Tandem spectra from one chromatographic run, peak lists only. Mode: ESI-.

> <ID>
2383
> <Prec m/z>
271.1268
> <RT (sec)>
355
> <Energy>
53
210.1495 : 1000,
110.9188 : 935,
80.0421 : 904,
61.9074 : 849,
51.0284 : 916

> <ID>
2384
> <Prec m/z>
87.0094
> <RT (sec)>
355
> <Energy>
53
85.2613 : 1000

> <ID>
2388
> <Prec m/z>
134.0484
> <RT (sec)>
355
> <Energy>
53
134.0489 : 1000,
107.0373 : 557,
91.9889 : 528,
53.9503 : 519

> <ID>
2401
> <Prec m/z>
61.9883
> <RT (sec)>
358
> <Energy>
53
61.9883 : 1000

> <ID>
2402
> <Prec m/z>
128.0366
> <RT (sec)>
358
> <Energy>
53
128.0369 : 1000,
91.9887 : 845,
60.3097 : 212,
56.5126 : 245,
52.8832 : 225

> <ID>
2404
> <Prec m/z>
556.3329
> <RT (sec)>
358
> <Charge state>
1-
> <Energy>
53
556.3331 : 922,
154.9599 : 117,
91.9907 : 399,
80.9658 : 243,
79.9578 : 1000

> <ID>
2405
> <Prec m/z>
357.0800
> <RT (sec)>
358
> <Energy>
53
181.9075 : 533,
177.9995 : 411,
91.9944 : 579,
91.9883 : 1000,
80.9660 : 502,
79.9578 : 427,
71.0509 : 406

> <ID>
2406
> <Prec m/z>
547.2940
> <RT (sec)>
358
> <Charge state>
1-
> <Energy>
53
547.2923 : 484,
510.4864 : 135,
370.0996 : 158,
263.1839 : 123,
171.9500 : 125,
118.8614 : 122,
96.9611 : 1000,
79.9577 : 231,
51.8959 : 94

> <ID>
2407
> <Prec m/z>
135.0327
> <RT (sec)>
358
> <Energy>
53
135.0328 : 322,
113.0658 : 191,
92.0262 : 336,
91.9913 : 1000,
89.0252 : 312,
65.0144 : 176

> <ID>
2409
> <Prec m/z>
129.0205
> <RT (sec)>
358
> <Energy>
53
91.9917 : 1000,
84.9439 : 433,
78.9596 : 169,
50.0534 : 161

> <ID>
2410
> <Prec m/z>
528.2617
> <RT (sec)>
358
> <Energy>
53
528.2645 : 604,
124.0091 : 399,
122.9777 : 202,
108.1192 : 153,
91.9924 : 835,
79.9577 : 1000

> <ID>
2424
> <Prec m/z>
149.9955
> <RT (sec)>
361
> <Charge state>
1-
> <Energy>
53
149.9961 : 563,
91.9905 : 1000,
83.9770 : 205,
72.9233 : 199

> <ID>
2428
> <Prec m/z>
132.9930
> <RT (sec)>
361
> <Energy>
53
112.9869 : 274,
102.9300 : 154,
91.9925 : 639,
68.9958 : 1000

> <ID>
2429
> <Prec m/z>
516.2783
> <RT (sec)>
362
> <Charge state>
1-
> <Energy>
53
516.2834 : 1000,
455.3514 : 16,
299.7525 : 19,
298.3400 : 17,
178.0360 : 17,
170.0578 : 17,
126.0049 : 22,
124.0086 : 24,
108.9778 : 46,
106.9827 : 29,
95.9697 : 18,
94.0351 : 19,
83.9582 : 29,
82.9614 : 70,
81.9613 : 86,
81.9536 : 566,
80.9656 : 86,
80.9571 : 18,
79.9577 : 464,
67.0484 : 16

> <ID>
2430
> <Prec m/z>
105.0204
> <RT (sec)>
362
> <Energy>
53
105.0205 : 1000,
91.9902 : 143,
85.0398 : 109,
75.0092 : 194,
72.9934 : 343

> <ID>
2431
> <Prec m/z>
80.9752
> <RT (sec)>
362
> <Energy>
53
57.3351 : 1000

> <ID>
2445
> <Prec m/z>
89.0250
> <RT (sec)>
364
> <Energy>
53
89.0252 : 1000,
87.0094 : 21,
71.0140 : 29,
65.9398 : 12

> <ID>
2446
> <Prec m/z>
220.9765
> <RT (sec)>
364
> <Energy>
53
141.0212 : 706,
140.0125 : 359,
123.0104 : 471,
96.1131 : 263,
95.0149 : 703,
91.9893 : 1000,
79.9579 : 289,
63.9093 : 204,
62.0696 : 249

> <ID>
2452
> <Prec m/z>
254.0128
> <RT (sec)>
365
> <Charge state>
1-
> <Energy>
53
230.9693 : 322,
130.0674 : 733,
126.0949 : 347,
91.9922 : 375,
79.9578 : 1000,
61.9885 : 421

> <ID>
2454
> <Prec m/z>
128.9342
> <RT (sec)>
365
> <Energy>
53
91.9923 : 618,
89.5126 : 529,
87.5506 : 511,
84.9439 : 1000,
63.2800 : 456,
62.1836 : 465,
49.9993 : 419

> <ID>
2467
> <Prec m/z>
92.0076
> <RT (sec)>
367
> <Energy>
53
70.0210 : 894,
58.1564 : 1000

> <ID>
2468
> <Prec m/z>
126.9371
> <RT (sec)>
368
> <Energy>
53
98.0512 : 191,
96.3757 : 164,
91.9910 : 827,
82.9465 : 1000,
78.6874 : 152,
58.2917 : 166

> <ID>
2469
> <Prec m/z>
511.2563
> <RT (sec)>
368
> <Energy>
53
511.2566 : 509,
493.2444 : 58,
187.0854 : 19,
124.0089 : 50,
106.9825 : 84,
105.0883 : 18,
91.9907 : 29,
86.9944 : 18,
80.9657 : 90,
79.9578 : 1000,
71.9512 : 20

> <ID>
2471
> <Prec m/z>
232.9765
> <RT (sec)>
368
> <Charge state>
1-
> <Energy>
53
217.9232 : 98,
153.0206 : 176,
109.0309 : 1000,
108.0228 : 230,
98.9977 : 79,
91.9925 : 398,
65.9169 : 83,
61.9279 : 75

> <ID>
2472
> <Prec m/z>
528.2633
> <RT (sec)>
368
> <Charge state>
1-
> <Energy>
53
528.2615 : 668,
237.0131 : 72,
195.1102 : 72,
124.0093 : 111,
109.1420 : 75,
106.9821 : 108,
91.9937 : 238,
91.9875 : 137,
80.9656 : 162,
79.9578 : 1000

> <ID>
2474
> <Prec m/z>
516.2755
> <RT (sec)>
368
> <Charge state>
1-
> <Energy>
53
399.1944 : 36,
308.0475 : 42,
158.1807 : 35,
131.1118 : 32,
126.0052 : 65,
108.9780 : 92,
106.9820 : 77,
82.9615 : 150,
81.9613 : 165,
81.9537 : 999,
80.9657 : 139,
80.9573 : 37,
79.9578 : 1000,
79.1096 : 29,
55.9724 : 26,
53.9713 : 25

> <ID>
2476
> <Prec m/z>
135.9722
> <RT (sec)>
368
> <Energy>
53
135.9729 : 1000,
110.9670 : 340,
91.9921 : 521,
73.9178 : 255

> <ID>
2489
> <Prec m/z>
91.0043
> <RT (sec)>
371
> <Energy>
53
85.1484 : 941,
59.5862 : 1000,
58.8613 : 947,
58.4615 : 894,
53.3733 : 874,
51.2430 : 957

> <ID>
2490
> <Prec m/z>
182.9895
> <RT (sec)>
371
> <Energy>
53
112.9871 : 250,
68.9958 : 1000

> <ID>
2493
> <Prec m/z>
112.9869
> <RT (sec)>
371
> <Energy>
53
112.9869 : 31,
68.9958 : 1000

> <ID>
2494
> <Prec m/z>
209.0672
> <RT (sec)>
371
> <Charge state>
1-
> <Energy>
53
175.1354 : 907,
165.0926 : 879,
80.9659 : 1000,
75.9954 : 747

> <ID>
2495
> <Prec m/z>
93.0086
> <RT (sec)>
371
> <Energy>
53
93.0103 : 992,
65.0146 : 1000,
64.0068 : 674

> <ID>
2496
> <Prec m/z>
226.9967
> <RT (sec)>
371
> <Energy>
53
154.1788 : 506,
112.9894 : 1000,
106.9764 : 527,
91.9933 : 594,
81.9801 : 488,
63.9170 : 430

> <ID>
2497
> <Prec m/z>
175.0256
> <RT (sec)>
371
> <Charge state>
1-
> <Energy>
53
157.0154 : 814,
123.9911 : 374,
88.8722 : 384,
87.0095 : 889,
69.0347 : 1000,
66.0374 : 411

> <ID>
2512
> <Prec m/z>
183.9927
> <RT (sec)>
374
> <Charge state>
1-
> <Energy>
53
164.1049 : 58,
113.9905 : 201,
112.9869 : 96,
93.0698 : 73,
91.9922 : 90,
69.9993 : 551,
68.9959 : 1000,
66.9623 : 47

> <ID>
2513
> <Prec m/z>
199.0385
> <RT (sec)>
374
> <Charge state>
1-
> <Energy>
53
128.3961 : 781,
92.4360 : 865,
91.9952 : 1000,
91.9894 : 914,
81.5604 : 787,
80.8209 : 699,
80.4476 : 886,
66.6970 : 697,
65.3138 : 670

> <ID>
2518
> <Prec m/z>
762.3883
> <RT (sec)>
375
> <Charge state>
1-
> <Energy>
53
514.2844 : 670,
434.9455 : 32,
238.9133 : 34,
124.0088 : 48,
106.9824 : 93,
91.9915 : 52,
80.9656 : 167,
79.9578 : 1000,
78.9592 : 43,
78.9076 : 25

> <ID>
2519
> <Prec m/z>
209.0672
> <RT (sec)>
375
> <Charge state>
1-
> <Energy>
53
193.2407 : 323,
191.0030 : 280,
91.9946 : 783,
91.9885 : 1000,
79.8955 : 321

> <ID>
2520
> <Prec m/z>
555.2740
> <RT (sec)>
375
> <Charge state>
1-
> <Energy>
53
555.2739 : 520,
389.8130 : 193,
310.2719 : 178,
196.9955 : 192,
191.0354 : 184,
128.9469 : 189,
91.9945 : 391,
91.9883 : 560,
78.9594 : 1000,
54.0246 : 162,
52.0003 : 136

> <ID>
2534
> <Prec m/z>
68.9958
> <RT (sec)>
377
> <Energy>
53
60.0741 : 1000

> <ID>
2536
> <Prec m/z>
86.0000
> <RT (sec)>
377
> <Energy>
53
86.0001 : 1000,
59.7311 : 149,
55.8452 : 141

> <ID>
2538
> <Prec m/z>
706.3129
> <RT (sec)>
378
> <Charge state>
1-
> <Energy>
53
634.5331 : 57,
514.2835 : 695,
370.1588 : 50,
346.0988 : 55,
324.9654 : 59,
185.0995 : 55,
137.1125 : 65,
106.9816 : 76,
91.9911 : 252,
80.9657 : 111,
79.9577 : 1000,
60.8855 : 43

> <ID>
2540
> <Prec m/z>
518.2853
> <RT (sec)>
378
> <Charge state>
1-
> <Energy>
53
518.2886 : 1000,
442.0228 : 64,
299.2952 : 58,
218.1243 : 72,
213.1517 : 65,
108.9776 : 90,
91.9901 : 82,
83.9580 : 100,
82.9614 : 144,
81.9620 : 104,
81.9536 : 722,
79.9579 : 229,
71.0636 : 50,
64.9354 : 51

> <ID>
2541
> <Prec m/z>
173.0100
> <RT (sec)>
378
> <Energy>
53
79.7438 : 1000,
53.9408 : 789

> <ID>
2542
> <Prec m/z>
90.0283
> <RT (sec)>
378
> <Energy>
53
90.0286 : 1000,
88.1951 : 464,
80.4070 : 515

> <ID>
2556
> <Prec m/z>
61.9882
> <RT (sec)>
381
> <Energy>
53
61.9884 : 1000

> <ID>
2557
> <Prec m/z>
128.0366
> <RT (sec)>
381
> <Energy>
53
128.0369 : 697,
103.1393 : 155,
91.9926 : 1000,
60.0822 : 164

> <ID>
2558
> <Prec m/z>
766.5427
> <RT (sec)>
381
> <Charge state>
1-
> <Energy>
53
164.7949 : 232,
143.0593 : 283,
91.9931 : 1000,
80.9369 : 191,
78.9598 : 770

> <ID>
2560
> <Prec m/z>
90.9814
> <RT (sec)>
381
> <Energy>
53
85.5933 : 771,
76.3256 : 1000,
70.0615 : 682,
58.6327 : 667,
54.7626 : 652,
54.5571 : 627

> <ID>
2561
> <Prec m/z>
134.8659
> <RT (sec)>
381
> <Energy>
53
134.8668 : 1000,
115.9970 : 288,
92.0262 : 590,
89.0252 : 870,
83.0253 : 239,
65.0146 : 460

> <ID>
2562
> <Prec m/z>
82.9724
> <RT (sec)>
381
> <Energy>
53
73.6227 : 1000,
59.2769 : 872

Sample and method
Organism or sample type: Mus musculus
Mass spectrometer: Thermo Q Exactive Orbitrap
Study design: Tests whether hypothalamic signalling changes the gut environment. Male mice received intracerebroventricular leptin or saline, and duodenal content was profiled by metabolomics four hours later.
Treatment: vehicle (saline)
Time: 4 h after injection
Material: duodenum intestinal content
Run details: chromatography: HILIC; Merck SeQuant ZIC-HILIC (150 x 2.1 mm, 5 µm); treatment group: Vehicle
Project: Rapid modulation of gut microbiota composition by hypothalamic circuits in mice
